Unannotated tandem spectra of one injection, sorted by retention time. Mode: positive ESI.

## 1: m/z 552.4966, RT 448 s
97.069/5 | 107.060/5 | 108.054/6 | 122.071/6 | 133.077/7 | 147.092/5 | 258.227/9 | 259.227/12 | 262.239/10 | 276.256/100 | 277.258/16 | 294.267/10 | 354.293/6 | 550.628/43

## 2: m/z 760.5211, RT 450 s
163.986/13 | 184.053/100 | 185.056/8 | 337.264/9 | 575.502/75 | 576.507/32 | 577.507/9 | 599.502/28 | 600.508/10 | 601.519/94 | 602.524/36 | 603.529/17 | 623.500/10 | 643.526/9

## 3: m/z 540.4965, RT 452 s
238.237/28 | 239.238/4 | 250.238/100 | 251.241/20 | 252.253/25 | 253.257/4 | 264.255/90 | 265.259/14 | 268.250/16 | 269.252/4 | 282.266/16 | 283.269/4 | 492.476/5 | 504.473/9

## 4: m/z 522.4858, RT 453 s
184.055/5 | 238.238/34 | 239.238/4 | 250.238/100 | 251.241/26 | 252.254/17 | 253.253/4 | 264.255/90 | 265.260/16 | 268.251/12 | 269.256/4 | 282.268/14 | 492.469/3 | 504.480/4

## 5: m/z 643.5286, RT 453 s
105.042/3 | 123.017/2 | 250.238/3 | 282.264/2 | 327.337/2 | 339.277/3 | 340.281/5 | 361.268/3 | 522.498/2 | 641.506/3 | 643.528/100

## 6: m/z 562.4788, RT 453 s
97.034/2 | 105.042/3 | 281.284/3 | 282.266/15 | 309.314/3 | 310.299/9 | 311.300/3 | 327.326/3 | 559.234/2 | 559.389/3 | 559.428/4 | 559.513/23 | 560.520/12 | 562.480/100

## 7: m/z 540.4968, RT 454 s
238.237/32 | 239.239/4 | 250.237/100 | 251.240/21 | 252.253/23 | 253.257/7 | 264.254/98 | 265.257/25 | 268.250/16 | 282.267/20 | 283.266/4 | 492.476/5 | 504.474/10 | 505.479/4

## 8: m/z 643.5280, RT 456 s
105.042/2 | 123.016/2 | 165.029/2 | 179.085/2 | 181.064/2 | 253.089/2 | 282.268/3 | 310.303/2 | 339.277/5 | 340.285/3 | 361.267/6 | 362.265/2 | 641.570/2 | 643.529/100

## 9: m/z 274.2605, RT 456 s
70.030/3 | 88.045/6 | 102.062/7 | 105.039/7 | 106.059/4 | 155.061/4 | 230.231/7 | 254.235/4 | 255.236/4 | 256.246/23 | 272.139/3 | 274.261/100

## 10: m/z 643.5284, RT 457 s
122.071/2 | 137.076/2 | 195.082/3 | 309.156/2 | 339.279/7 | 340.289/2 | 362.266/3 | 565.569/2 | 583.500/3 | 587.539/3 | 588.499/4 | 641.534/3 | 641.585/2 | 643.526/100

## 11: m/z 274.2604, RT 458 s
102.062/4 | 106.056/6 | 230.125/3 | 254.234/6 | 256.248/15 | 257.257/5 | 274.261/100

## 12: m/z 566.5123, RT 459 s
107.057/4 | 133.076/4 | 247.224/5 | 259.229/9 | 264.254/4 | 272.243/12 | 276.255/100 | 277.259/26 | 282.265/7 | 294.268/9 | 310.298/5 | 350.296/4 | 368.308/5 | 530.488/5

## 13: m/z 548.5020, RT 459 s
105.041/8 | 108.053/7 | 122.070/6 | 147.095/8 | 217.180/6 | 259.224/11 | 272.247/8 | 273.249/5 | 276.255/100 | 277.257/21 | 278.263/8 | 294.269/11 | 545.404/5 | 545.446/5

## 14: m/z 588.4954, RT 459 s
80.915/1 | 122.072/1 | 123.013/1 | 159.094/1 | 175.091/1 | 193.067/1 | 211.072/1 | 237.092/1 | 303.144/1 | 347.181/1 | 393.191/1 | 585.270/1 | 588.496/100

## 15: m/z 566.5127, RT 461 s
96.051/4 | 105.040/4 | 108.053/4 | 133.076/4 | 147.093/4 | 247.226/4 | 259.227/10 | 272.245/12 | 276.255/100 | 277.258/20 | 294.266/11 | 310.299/4 | 368.307/6 | 530.491/4

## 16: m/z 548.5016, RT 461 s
95.057/5 | 96.050/8 | 109.075/4 | 135.092/5 | 147.090/4 | 247.224/5 | 259.229/13 | 272.243/12 | 273.253/3 | 276.255/100 | 277.259/25 | 294.269/9 | 530.492/4 | 548.505/4

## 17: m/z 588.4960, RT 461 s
123.012/1 | 137.075/1 | 337.153/1 | 529.471/1 | 570.494/1 | 585.488/1 | 586.907/1 | 588.495/100

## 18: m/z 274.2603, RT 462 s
88.045/13 | 103.026/3 | 105.040/5 | 106.057/7 | 117.040/7 | 191.065/4 | 205.078/4 | 254.231/4 | 256.249/26 | 257.253/5 | 274.261/100

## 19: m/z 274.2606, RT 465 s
70.033/3 | 88.045/11 | 102.063/6 | 105.040/3 | 117.045/7 | 230.124/3 | 230.230/3 | 254.234/4 | 256.247/22 | 274.260/100

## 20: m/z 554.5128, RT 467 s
252.253/23 | 253.257/6 | 264.254/100 | 265.258/18 | 282.267/16 | 283.269/3 | 506.490/2 | 518.488/4 | 519.489/3 | 551.629/7

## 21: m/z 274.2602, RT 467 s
70.030/3 | 88.043/7 | 102.061/3 | 106.058/5 | 117.040/3 | 191.065/5 | 254.233/6 | 256.247/20 | 257.256/3 | 272.239/5 | 274.261/100

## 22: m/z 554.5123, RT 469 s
252.254/25 | 253.255/4 | 264.254/100 | 265.258/22 | 282.266/17 | 283.272/4 | 518.491/5 | 536.503/2 | 551.630/4

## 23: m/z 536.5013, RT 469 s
193.064/8 | 252.251/30 | 253.258/12 | 256.248/12 | 262.238/30 | 264.254/100 | 265.256/26 | 282.266/75 | 283.263/7 | 299.294/8 | 309.097/12 | 365.158/8 | 533.364/9 | 534.484/12

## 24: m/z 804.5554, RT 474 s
86.065/11 | 146.958/96 | 207.979/9 | 465.234/10 | 599.504/26 | 600.507/12 | 621.485/100 | 622.491/34 | 623.493/11 | 745.481/70 | 746.486/28 | 747.488/12 | 765.441/10 | 804.554/93

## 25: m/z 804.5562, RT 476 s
86.065/13 | 146.958/100 | 207.979/12 | 599.503/29 | 600.508/13 | 621.487/99 | 622.490/44 | 623.495/14 | 745.481/67 | 746.487/32 | 747.490/11 | 765.445/11 | 801.548/11 | 804.557/93

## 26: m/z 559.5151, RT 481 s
95.064/3 | 181.065/3 | 222.106/3 | 284.290/4 | 295.142/3 | 343.211/3 | 557.413/4 | 557.481/6 | 559.516/100

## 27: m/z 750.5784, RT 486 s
80.916/4 | 120.943/3 | 437.184/4 | 631.561/7 | 632.565/4 | 649.517/3 | 651.535/3 | 653.546/9 | 690.648/3 | 692.620/100 | 693.620/56 | 694.629/13 | 747.508/3 | 747.620/2

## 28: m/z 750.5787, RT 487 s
80.917/6 | 120.940/3 | 313.326/3 | 631.555/3 | 653.549/4 | 692.618/100 | 693.624/45 | 694.627/12 | 709.388/3 | 710.392/2 | 711.376/2 | 747.500/2

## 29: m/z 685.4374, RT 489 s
123.016/5 | 169.069/4 | 177.069/4 | 181.065/5 | 233.097/4 | 275.149/4 | 295.142/4 | 560.501/5 | 587.532/4 | 683.360/4 | 683.498/4 | 683.563/5 | 683.645/7 | 685.437/100

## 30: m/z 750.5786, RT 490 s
80.916/9 | 109.073/3 | 163.985/3 | 181.067/2 | 184.051/2 | 627.537/3 | 631.565/3 | 653.551/6 | 692.617/100 | 693.621/55 | 694.624/13 | 695.622/3 | 709.389/5 | 711.384/4

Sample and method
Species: Amanita muscaria subsp. flavivolvata
Mass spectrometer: impact HD
This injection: setting: wild collected, mushroom festival, rural; material: mushroom fruiting body tissue; extract: methanol
Title: Mount Pisgah Mushrooms 2019 Samples
Tags: Mushrooms, Mount Pisgah
MassIVE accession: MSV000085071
